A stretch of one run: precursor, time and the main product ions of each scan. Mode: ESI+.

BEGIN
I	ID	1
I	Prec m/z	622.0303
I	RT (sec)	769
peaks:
Mz: 622.0276; rel: 1000 | Mz: 620.3673; rel: 134 |
Mz: 619.4969; rel: 144 | Mz: 619.3688; rel: 278 |
Mz: 618.5034; rel: 114 | Mz: 618.4434; rel: 80 |
Mz: 353.9549; rel: 59 | Mz: 307.2654; rel: 61 |
Mz: 218.1476; rel: 58 | Mz: 169.1736; rel: 61
END

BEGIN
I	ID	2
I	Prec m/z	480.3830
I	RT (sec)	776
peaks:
Mz: 480.3813; rel: 231 | Mz: 219.1567; rel: 106 |
Mz: 218.1524; rel: 1000 | Mz: 202.1217; rel: 80 |
Mz: 188.1077; rel: 42
END

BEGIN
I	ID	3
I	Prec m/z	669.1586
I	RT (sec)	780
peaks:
Mz: 667.4984; rel: 347 | Mz: 666.4970; rel: 379 |
Mz: 610.4374; rel: 471 | Mz: 373.0895; rel: 243 |
Mz: 371.1010; rel: 722 | Mz: 356.0709; rel: 272 |
Mz: 355.0685; rel: 1000 | Mz: 299.0616; rel: 558 |
Mz: 225.0434; rel: 305 | Mz: 223.0603; rel: 337
END

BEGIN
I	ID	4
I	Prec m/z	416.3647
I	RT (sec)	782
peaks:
Mz: 416.3632; rel: 1000 | Mz: 205.1226; rel: 24 |
Mz: 192.1089; rel: 19 | Mz: 191.1044; rel: 126 |
Mz: 177.0932; rel: 25 | Mz: 164.0810; rel: 20 |
Mz: 152.0822; rel: 52 | Mz: 151.0750; rel: 361 |
Mz: 150.0663; rel: 94 | Mz: 122.0714; rel: 18
END

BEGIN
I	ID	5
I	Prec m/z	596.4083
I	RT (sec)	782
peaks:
Mz: 596.4102; rel: 1000 | Mz: 593.5895; rel: 187 |
Mz: 513.3111; rel: 95 | Mz: 512.3160; rel: 210 |
Mz: 348.1564; rel: 141 | Mz: 334.1455; rel: 92 |
Mz: 323.1523; rel: 94 | Mz: 311.3154; rel: 114 |
Mz: 310.3105; rel: 262 | Mz: 204.1004; rel: 558
END

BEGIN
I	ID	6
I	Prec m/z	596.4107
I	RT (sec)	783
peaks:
Mz: 596.4107; rel: 1000 | Mz: 593.5980; rel: 123 |
Mz: 513.3214; rel: 83 | Mz: 512.3128; rel: 350 |
Mz: 348.1604; rel: 114 | Mz: 323.1495; rel: 198 |
Mz: 311.3135; rel: 80 | Mz: 310.3093; rel: 375 |
Mz: 205.1036; rel: 91 | Mz: 204.1021; rel: 603
END

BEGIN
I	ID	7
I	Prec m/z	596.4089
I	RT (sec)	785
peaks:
Mz: 596.4093; rel: 1000 | Mz: 594.6060; rel: 155 |
Mz: 593.5924; rel: 159 | Mz: 593.4778; rel: 99 |
Mz: 512.3176; rel: 176 | Mz: 348.1565; rel: 284 |
Mz: 323.1499; rel: 255 | Mz: 310.3100; rel: 256 |
Mz: 204.1021; rel: 434 | Mz: 174.0894; rel: 123
END

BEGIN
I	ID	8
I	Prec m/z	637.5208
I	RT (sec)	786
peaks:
Mz: 637.5160; rel: 826 | Mz: 635.5085; rel: 229 |
Mz: 634.4740; rel: 292 | Mz: 355.2643; rel: 1000 |
Mz: 261.1810; rel: 360 | Mz: 247.1663; rel: 725 |
Mz: 211.1495; rel: 225 | Mz: 189.1627; rel: 242 |
Mz: 185.1305; rel: 246 | Mz: 109.1032; rel: 216
END

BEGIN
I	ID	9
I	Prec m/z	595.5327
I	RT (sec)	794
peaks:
Mz: 593.4800; rel: 181 | Mz: 592.4611; rel: 275 |
Mz: 578.5218; rel: 290 | Mz: 577.5236; rel: 470 |
Mz: 576.5299; rel: 156 | Mz: 339.2885; rel: 993 |
Mz: 327.3355; rel: 138 | Mz: 314.2794; rel: 181 |
Mz: 313.2726; rel: 1000 | Mz: 265.2560; rel: 137
END

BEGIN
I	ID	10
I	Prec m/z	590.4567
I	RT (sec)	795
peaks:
Mz: 590.4542; rel: 1000 | Mz: 588.5556; rel: 285 |
Mz: 587.5505; rel: 597 | Mz: 574.4255; rel: 112 |
Mz: 392.2197; rel: 106 | Mz: 378.2036; rel: 174 |
Mz: 351.1802; rel: 81 | Mz: 308.1272; rel: 170 |
Mz: 295.1206; rel: 176 | Mz: 294.1096; rel: 181
END

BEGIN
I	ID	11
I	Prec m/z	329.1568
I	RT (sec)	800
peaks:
Mz: 329.1556; rel: 1000 | Mz: 327.2268; rel: 179 |
Mz: 309.1606; rel: 132 | Mz: 295.1137; rel: 150 |
Mz: 283.1539; rel: 192 | Mz: 280.8965; rel: 188 |
Mz: 235.8944; rel: 205 | Mz: 212.8756; rel: 188 |
Mz: 149.1372; rel: 141 | Mz: 147.0835; rel: 128
END

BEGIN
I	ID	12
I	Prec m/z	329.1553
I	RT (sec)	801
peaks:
Mz: 329.1573; rel: 1000 | Mz: 327.3113; rel: 174 |
Mz: 284.8194; rel: 102 | Mz: 283.1532; rel: 98 |
Mz: 270.2800; rel: 115 | Mz: 270.1320; rel: 98 |
Mz: 263.8848; rel: 226 | Mz: 252.9125; rel: 106 |
Mz: 232.8862; rel: 98 | Mz: 214.0812; rel: 102
END

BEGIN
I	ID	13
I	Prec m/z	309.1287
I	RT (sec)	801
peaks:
Mz: 309.1285; rel: 1000 | Mz: 307.1848; rel: 107 |
Mz: 307.1047; rel: 82 | Mz: 268.2676; rel: 60 |
Mz: 224.2026; rel: 69 | Mz: 197.0665; rel: 77 |
Mz: 195.0951; rel: 69 | Mz: 144.8830; rel: 74 |
Mz: 119.0867; rel: 49 | Mz: 115.9653; rel: 82
END

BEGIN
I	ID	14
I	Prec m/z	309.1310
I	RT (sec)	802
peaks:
Mz: 309.1274; rel: 1000 | Mz: 307.1373; rel: 140 |
Mz: 280.1662; rel: 119 | Mz: 198.9084; rel: 110 |
Mz: 194.0912; rel: 131 | Mz: 179.1100; rel: 102 |
Mz: 124.0506; rel: 119 | Mz: 115.9520; rel: 102 |
Mz: 99.1152; rel: 102 | Mz: 93.0701; rel: 97
END

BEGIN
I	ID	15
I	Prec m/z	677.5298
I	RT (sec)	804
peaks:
Mz: 677.5319; rel: 1000 | Mz: 675.5179; rel: 40 |
Mz: 675.4457; rel: 42 | Mz: 674.9611; rel: 27 |
Mz: 674.5164; rel: 31 | Mz: 674.4467; rel: 23 |
Mz: 632.4069; rel: 24 | Mz: 339.2437; rel: 39 |
Mz: 161.1103; rel: 23 | Mz: 87.0450; rel: 33
END

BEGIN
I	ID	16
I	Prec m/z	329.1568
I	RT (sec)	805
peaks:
Mz: 329.1548; rel: 1000 | Mz: 313.2772; rel: 140 |
Mz: 286.9054; rel: 176 | Mz: 283.1442; rel: 280 |
Mz: 282.1660; rel: 115 | Mz: 281.9066; rel: 201 |
Mz: 263.8915; rel: 143 | Mz: 260.8817; rel: 115 |
Mz: 258.8820; rel: 115 | Mz: 163.0040; rel: 118
END

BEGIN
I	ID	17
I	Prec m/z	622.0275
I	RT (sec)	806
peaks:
Mz: 622.0302; rel: 1000 | Mz: 620.3760; rel: 228 |
Mz: 619.4726; rel: 167 | Mz: 619.3659; rel: 567 |
Mz: 618.5336; rel: 138 | Mz: 618.5006; rel: 116 |
Mz: 213.0151; rel: 113 | Mz: 190.0025; rel: 132 |
Mz: 117.0932; rel: 99 | Mz: 87.0465; rel: 197
END

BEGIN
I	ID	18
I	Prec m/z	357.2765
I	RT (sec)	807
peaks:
Mz: 357.2748; rel: 1000 | Mz: 355.3929; rel: 128 |
Mz: 355.2730; rel: 453 | Mz: 355.1615; rel: 120 |
Mz: 339.2836; rel: 132 | Mz: 338.1987; rel: 137 |
Mz: 177.1231; rel: 111 | Mz: 133.1014; rel: 145 |
Mz: 123.1173; rel: 115 | Mz: 81.0721; rel: 115
END

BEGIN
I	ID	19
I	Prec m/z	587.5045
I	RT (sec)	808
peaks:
Mz: 587.5016; rel: 1000 | Mz: 585.4848; rel: 139 |
Mz: 584.7228; rel: 85 | Mz: 576.4451; rel: 144 |
Mz: 575.4237; rel: 84 | Mz: 574.4268; rel: 177 |
Mz: 570.5077; rel: 85 | Mz: 294.1125; rel: 89 |
Mz: 177.0549; rel: 108 | Mz: 95.0846; rel: 97
END

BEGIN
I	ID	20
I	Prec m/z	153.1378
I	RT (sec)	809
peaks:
Mz: 153.1376; rel: 1000 | Mz: 152.1119; rel: 208 |
Mz: 152.0874; rel: 242 | Mz: 151.9364; rel: 92
END

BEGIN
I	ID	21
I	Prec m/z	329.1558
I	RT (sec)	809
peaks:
Mz: 329.1539; rel: 1000 | Mz: 327.2259; rel: 206 |
Mz: 309.1535; rel: 113 | Mz: 286.9182; rel: 110 |
Mz: 283.1473; rel: 193 | Mz: 281.8975; rel: 189 |
Mz: 280.9081; rel: 83 | Mz: 264.8922; rel: 100 |
Mz: 187.2233; rel: 133 | Mz: 135.9445; rel: 96
END

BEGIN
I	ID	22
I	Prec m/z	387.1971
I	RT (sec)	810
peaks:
Mz: 387.1953; rel: 1000 | Mz: 385.3693; rel: 84 |
Mz: 385.2954; rel: 76 | Mz: 385.2534; rel: 543 |
Mz: 385.1715; rel: 76 | Mz: 343.1653; rel: 79 |
Mz: 342.2029; rel: 97 | Mz: 341.1970; rel: 205 |
Mz: 241.2722; rel: 76 | Mz: 123.0181; rel: 97
END

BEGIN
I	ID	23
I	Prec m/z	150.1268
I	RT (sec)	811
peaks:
Mz: 150.1275; rel: 1000 | Mz: 123.0906; rel: 53
END

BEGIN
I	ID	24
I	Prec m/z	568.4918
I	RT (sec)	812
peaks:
Mz: 568.4977; rel: 513 | Mz: 566.5574; rel: 143 |
Mz: 565.5730; rel: 204 | Mz: 344.2808; rel: 342 |
Mz: 327.2718; rel: 134 | Mz: 326.2659; rel: 1000 |
Mz: 310.3091; rel: 171 | Mz: 283.2784; rel: 161 |
Mz: 251.2359; rel: 115 | Mz: 76.0402; rel: 266
END

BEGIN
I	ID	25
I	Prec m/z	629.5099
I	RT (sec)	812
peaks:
Mz: 629.5128; rel: 1000 | Mz: 627.4951; rel: 309 |
Mz: 627.4240; rel: 82 | Mz: 626.4535; rel: 192 |
Mz: 409.3066; rel: 122 | Mz: 217.1450; rel: 410 |
Mz: 216.1362; rel: 940 | Mz: 201.1131; rel: 521 |
Mz: 172.0714; rel: 75 | Mz: 87.0431; rel: 71
END

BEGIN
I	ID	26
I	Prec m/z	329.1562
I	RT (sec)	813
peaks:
Mz: 329.1541; rel: 1000 | Mz: 327.2525; rel: 115 |
Mz: 327.1779; rel: 258 | Mz: 313.2775; rel: 119 |
Mz: 289.1317; rel: 123 | Mz: 283.1583; rel: 115 |
Mz: 281.9031; rel: 107 | Mz: 263.8889; rel: 95 |
Mz: 245.8895; rel: 163 | Mz: 245.2246; rel: 111
END

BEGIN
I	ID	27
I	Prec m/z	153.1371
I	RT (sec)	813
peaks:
Mz: 153.1382; rel: 1000 | Mz: 133.9345; rel: 103 |
Mz: 110.0939; rel: 63 | Mz: 85.0794; rel: 75
END

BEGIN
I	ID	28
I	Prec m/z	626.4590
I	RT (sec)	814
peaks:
Mz: 626.4624; rel: 168 | Mz: 624.4545; rel: 58 |
Mz: 409.3107; rel: 122 | Mz: 310.1454; rel: 119 |
Mz: 218.1479; rel: 79 | Mz: 217.1432; rel: 378 |
Mz: 216.1368; rel: 1000 | Mz: 202.1195; rel: 88 |
Mz: 201.1158; rel: 409 | Mz: 87.0426; rel: 83
END

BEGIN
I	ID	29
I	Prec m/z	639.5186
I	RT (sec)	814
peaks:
Mz: 639.5168; rel: 1000 | Mz: 637.9248; rel: 45 |
Mz: 637.4957; rel: 88 | Mz: 636.5047; rel: 48 |
Mz: 618.4939; rel: 71 | Mz: 358.2833; rel: 42 |
Mz: 357.2700; rel: 80 | Mz: 216.1401; rel: 56 |
Mz: 203.1290; rel: 55 | Mz: 117.0905; rel: 45
END

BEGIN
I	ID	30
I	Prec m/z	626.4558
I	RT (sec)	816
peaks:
Mz: 626.4594; rel: 434 | Mz: 624.5184; rel: 82 |
Mz: 410.2982; rel: 102 | Mz: 409.3059; rel: 120 |
Mz: 366.2037; rel: 70 | Mz: 218.1423; rel: 78 |
Mz: 217.1440; rel: 402 | Mz: 216.1370; rel: 1000 |
Mz: 202.1218; rel: 155 | Mz: 201.1139; rel: 333
END

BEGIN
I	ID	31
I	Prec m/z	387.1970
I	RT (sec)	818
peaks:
Mz: 387.1977; rel: 1000 | Mz: 385.2538; rel: 434 |
Mz: 349.1857; rel: 68 | Mz: 341.1986; rel: 117 |
Mz: 339.2242; rel: 65 | Mz: 317.2637; rel: 100 |
Mz: 298.1722; rel: 84 | Mz: 201.1627; rel: 95 |
Mz: 158.9739; rel: 73 | Mz: 86.0916; rel: 81
END

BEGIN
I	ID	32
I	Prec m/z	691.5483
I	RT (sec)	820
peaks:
Mz: 691.5496; rel: 1000 | Mz: 689.5926; rel: 8 |
Mz: 689.5578; rel: 14 | Mz: 689.4465; rel: 31 |
Mz: 688.5661; rel: 29 | Mz: 687.7919; rel: 10 |
Mz: 591.3771; rel: 8 | Mz: 415.2808; rel: 11 |
Mz: 355.2607; rel: 10 | Mz: 353.2659; rel: 43
END

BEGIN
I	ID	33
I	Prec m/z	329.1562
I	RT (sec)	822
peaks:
Mz: 329.1537; rel: 1000 | Mz: 327.2476; rel: 89 |
Mz: 314.2718; rel: 78 | Mz: 310.2284; rel: 106 |
Mz: 286.9086; rel: 115 | Mz: 263.9013; rel: 147 |
Mz: 245.8755; rel: 101 | Mz: 169.1599; rel: 72 |
Mz: 156.1408; rel: 80 | Mz: 139.1447; rel: 92
END

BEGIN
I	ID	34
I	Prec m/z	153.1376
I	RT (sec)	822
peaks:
Mz: 153.1359; rel: 1000 | Mz: 153.1033; rel: 53 |
Mz: 152.9359; rel: 72 | Mz: 152.0759; rel: 191 |
Mz: 151.9922; rel: 234
END

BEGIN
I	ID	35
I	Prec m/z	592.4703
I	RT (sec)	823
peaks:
Mz: 592.4702; rel: 1000 | Mz: 590.4664; rel: 159 |
Mz: 589.3745; rel: 47 | Mz: 578.4513; rel: 60 |
Mz: 577.4446; rel: 245 | Mz: 576.4421; rel: 517 |
Mz: 548.4143; rel: 48 | Mz: 310.3072; rel: 40 |
Mz: 204.0175; rel: 79 | Mz: 202.1216; rel: 102
END

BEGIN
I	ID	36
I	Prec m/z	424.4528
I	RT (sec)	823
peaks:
Mz: 424.4528; rel: 1000 | Mz: 422.3730; rel: 18 |
Mz: 407.1880; rel: 20 | Mz: 405.3229; rel: 19 |
Mz: 313.2623; rel: 39 | Mz: 292.0287; rel: 22 |
Mz: 232.1486; rel: 29 | Mz: 217.0007; rel: 18 |
Mz: 185.1322; rel: 19 | Mz: 173.1306; rel: 18
END

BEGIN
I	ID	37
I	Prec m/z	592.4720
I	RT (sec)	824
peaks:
Mz: 592.4730; rel: 1000 | Mz: 590.4527; rel: 82 |
Mz: 589.3853; rel: 38 | Mz: 578.4431; rel: 65 |
Mz: 577.4412; rel: 249 | Mz: 576.4404; rel: 620 |
Mz: 548.4082; rel: 64 | Mz: 217.1440; rel: 75 |
Mz: 202.1196; rel: 80 | Mz: 188.1048; rel: 45
END

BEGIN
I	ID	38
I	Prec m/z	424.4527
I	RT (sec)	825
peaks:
Mz: 424.4511; rel: 1000 | Mz: 401.8031; rel: 24 |
Mz: 377.3415; rel: 27 | Mz: 240.1431; rel: 27 |
Mz: 189.1402; rel: 24 | Mz: 179.1094; rel: 24 |
Mz: 173.0967; rel: 27 | Mz: 158.9621; rel: 24 |
Mz: 149.1348; rel: 29 | Mz: 99.1163; rel: 24
END

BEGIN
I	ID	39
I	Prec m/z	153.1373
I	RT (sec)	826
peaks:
Mz: 153.1380; rel: 1000 | Mz: 153.0850; rel: 56 |
Mz: 152.1251; rel: 116 | Mz: 152.0818; rel: 130 |
Mz: 152.0510; rel: 60
END

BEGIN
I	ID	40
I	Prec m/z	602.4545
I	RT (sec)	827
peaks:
Mz: 602.4563; rel: 1000 | Mz: 600.4578; rel: 20 |
Mz: 573.4260; rel: 19 | Mz: 572.4225; rel: 26 |
Mz: 544.3762; rel: 19 | Mz: 516.3577; rel: 24 |
Mz: 322.1435; rel: 132 | Mz: 321.1350; rel: 56 |
Mz: 293.1403; rel: 48 | Mz: 292.1291; rel: 24
END

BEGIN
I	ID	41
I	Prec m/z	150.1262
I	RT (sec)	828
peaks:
Mz: 150.1262; rel: 1000 | Mz: 135.1026; rel: 56 |
Mz: 133.9172; rel: 59 | Mz: 133.0760; rel: 76 |
Mz: 122.0621; rel: 93 | Mz: 111.0689; rel: 88 |
Mz: 80.9481; rel: 105
END

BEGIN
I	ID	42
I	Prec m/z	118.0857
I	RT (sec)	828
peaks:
Mz: 118.0858; rel: 1000 | Mz: 117.9816; rel: 153 |
Mz: 117.9569; rel: 176 | Mz: 116.9703; rel: 52
END

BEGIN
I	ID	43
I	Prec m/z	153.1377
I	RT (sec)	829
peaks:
Mz: 153.1379; rel: 1000 | Mz: 136.0857; rel: 50
END

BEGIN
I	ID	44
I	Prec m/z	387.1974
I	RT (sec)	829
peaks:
Mz: 387.2009; rel: 1000 | Mz: 385.3748; rel: 92 |
Mz: 385.2929; rel: 81 | Mz: 385.2505; rel: 721 |
Mz: 385.2083; rel: 228 | Mz: 341.1932; rel: 239 |
Mz: 233.1268; rel: 101 | Mz: 217.1479; rel: 107 |
Mz: 177.1612; rel: 127 | Mz: 137.1306; rel: 86
END

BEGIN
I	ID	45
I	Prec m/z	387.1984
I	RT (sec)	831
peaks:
Mz: 387.1973; rel: 1000 | Mz: 385.3922; rel: 91 |
Mz: 385.3043; rel: 104 | Mz: 385.2549; rel: 462 |
Mz: 378.7664; rel: 66 | Mz: 364.7406; rel: 58 |
Mz: 253.1053; rel: 64 | Mz: 244.7761; rel: 56 |
Mz: 203.1681; rel: 77 | Mz: 137.0964; rel: 62
END

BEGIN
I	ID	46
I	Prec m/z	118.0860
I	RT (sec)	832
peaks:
Mz: 118.0850; rel: 1000 | Mz: 97.0628; rel: 101
END

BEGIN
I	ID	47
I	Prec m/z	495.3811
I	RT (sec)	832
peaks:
Mz: 495.3784; rel: 1000 | Mz: 493.3904; rel: 77 |
Mz: 493.2238; rel: 57 | Mz: 476.4801; rel: 67 |
Mz: 476.3992; rel: 72 | Mz: 475.4370; rel: 47 |
Mz: 474.4630; rel: 50 | Mz: 453.3250; rel: 112 |
Mz: 167.1016; rel: 44 | Mz: 145.0805; rel: 44
END

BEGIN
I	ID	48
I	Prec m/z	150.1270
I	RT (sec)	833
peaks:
Mz: 150.1252; rel: 1000 | Mz: 118.9646; rel: 61 |
Mz: 95.0516; rel: 87 | Mz: 91.0540; rel: 64 |
Mz: 89.0603; rel: 90
END

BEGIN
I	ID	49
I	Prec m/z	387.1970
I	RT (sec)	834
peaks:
Mz: 387.1972; rel: 1000 | Mz: 385.3784; rel: 74 |
Mz: 385.2889; rel: 97 | Mz: 385.2531; rel: 270 |
Mz: 385.2180; rel: 95 | Mz: 341.1900; rel: 154 |
Mz: 283.1510; rel: 102 | Mz: 275.2809; rel: 66 |
Mz: 245.2277; rel: 47 | Mz: 85.1065; rel: 52
END

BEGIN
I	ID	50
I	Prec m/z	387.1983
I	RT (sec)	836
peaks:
Mz: 387.1954; rel: 1000 | Mz: 385.2515; rel: 305 |
Mz: 385.2004; rel: 106 | Mz: 384.6981; rel: 57 |
Mz: 341.1925; rel: 152 | Mz: 221.2246; rel: 44 |
Mz: 149.1325; rel: 65 | Mz: 132.0891; rel: 46 |
Mz: 107.0825; rel: 44 | Mz: 81.0703; rel: 42
END

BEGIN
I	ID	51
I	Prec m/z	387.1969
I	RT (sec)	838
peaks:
Mz: 387.1985; rel: 1000 | Mz: 385.2915; rel: 136 |
Mz: 385.2526; rel: 271 | Mz: 385.1594; rel: 45 |
Mz: 341.1905; rel: 85 | Mz: 338.3400; rel: 60 |
Mz: 237.0772; rel: 57 | Mz: 197.1690; rel: 58 |
Mz: 185.0063; rel: 43 | Mz: 174.9935; rel: 45
END

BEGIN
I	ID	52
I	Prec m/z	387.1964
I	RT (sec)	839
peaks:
Mz: 385.3842; rel: 138 | Mz: 385.2602; rel: 1000 |
Mz: 385.1401; rel: 119 | Mz: 341.1937; rel: 312 |
Mz: 319.0964; rel: 244 | Mz: 160.1205; rel: 138 |
Mz: 151.1450; rel: 106 | Mz: 137.9687; rel: 175 |
Mz: 95.0838; rel: 138 | Mz: 85.0989; rel: 169
END

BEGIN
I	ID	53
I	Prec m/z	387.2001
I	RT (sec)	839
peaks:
Mz: 387.1975; rel: 1000 | Mz: 385.2547; rel: 579 |
Mz: 385.2142; rel: 67 | Mz: 385.1840; rel: 70 |
Mz: 341.1843; rel: 65 | Mz: 249.2579; rel: 53 |
Mz: 216.1484; rel: 53 | Mz: 157.1474; rel: 50 |
Mz: 151.1495; rel: 62 | Mz: 135.1147; rel: 70
END

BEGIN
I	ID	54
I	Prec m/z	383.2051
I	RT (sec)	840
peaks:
Mz: 383.2052; rel: 1000 | Mz: 381.3125; rel: 145 |
Mz: 381.1895; rel: 258 | Mz: 381.1589; rel: 169 |
Mz: 347.2452; rel: 226 | Mz: 338.3362; rel: 177 |
Mz: 277.2296; rel: 145 | Mz: 267.0761; rel: 153 |
Mz: 132.0729; rel: 161 | Mz: 87.0442; rel: 153
END

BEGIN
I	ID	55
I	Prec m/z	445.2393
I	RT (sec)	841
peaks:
Mz: 445.2429; rel: 1000 | Mz: 443.3595; rel: 90 |
Mz: 443.2978; rel: 163 | Mz: 443.2444; rel: 88 |
Mz: 399.2392; rel: 185 | Mz: 330.8313; rel: 90 |
Mz: 225.1126; rel: 97 | Mz: 189.1352; rel: 95 |
Mz: 180.1169; rel: 92 | Mz: 111.0691; rel: 88
END

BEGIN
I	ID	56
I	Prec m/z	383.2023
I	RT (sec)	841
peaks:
Mz: 383.2049; rel: 1000 | Mz: 381.3356; rel: 125 |
Mz: 381.2720; rel: 90 | Mz: 381.2278; rel: 49 |
Mz: 338.3449; rel: 59 | Mz: 295.1673; rel: 69 |
Mz: 250.9028; rel: 76 | Mz: 249.0791; rel: 69 |
Mz: 223.0246; rel: 76 | Mz: 121.1010; rel: 80
END

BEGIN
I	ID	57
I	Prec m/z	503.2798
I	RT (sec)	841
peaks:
Mz: 503.2827; rel: 1000 | Mz: 501.4858; rel: 68 |
Mz: 501.3396; rel: 151 | Mz: 500.4787; rel: 306 |
Mz: 457.2724; rel: 153 | Mz: 431.3714; rel: 66 |
Mz: 421.1217; rel: 58 | Mz: 295.1606; rel: 70 |
Mz: 282.1309; rel: 62 | Mz: 211.1296; rel: 56
END

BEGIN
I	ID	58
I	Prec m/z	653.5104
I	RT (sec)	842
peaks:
Mz: 653.5107; rel: 1000 | Mz: 651.9390; rel: 19 |
Mz: 651.4865; rel: 50 | Mz: 650.5065; rel: 29 |
Mz: 650.4329; rel: 23 | Mz: 618.5482; rel: 23 |
Mz: 329.2651; rel: 21 | Mz: 275.1615; rel: 19 |
Mz: 254.1836; rel: 19 | Mz: 232.8515; rel: 22
END

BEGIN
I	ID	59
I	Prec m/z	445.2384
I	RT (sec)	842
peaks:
Mz: 445.2405; rel: 1000 | Mz: 443.3422; rel: 157 |
Mz: 443.2997; rel: 55 | Mz: 425.7668; rel: 55 |
Mz: 379.2215; rel: 58 | Mz: 357.1949; rel: 43 |
Mz: 201.0689; rel: 61 | Mz: 151.0720; rel: 44 |
Mz: 107.0833; rel: 46 | Mz: 88.0501; rel: 55
END

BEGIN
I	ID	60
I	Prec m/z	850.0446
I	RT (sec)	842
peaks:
Mz: 847.5732; rel: 543 | Mz: 847.0926; rel: 172 |
Mz: 846.9150; rel: 220 | Mz: 846.5938; rel: 208 |
Mz: 846.5353; rel: 156 | Mz: 809.0082; rel: 231 |
Mz: 807.9963; rel: 1000 | Mz: 679.5379; rel: 167 |
Mz: 675.9867; rel: 120 | Mz: 87.0421; rel: 149
END

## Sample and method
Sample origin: Mus musculus
Instrument: maXis
Sample: treatment: control with PIC; material: feces
Data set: CalTech murine model autism study
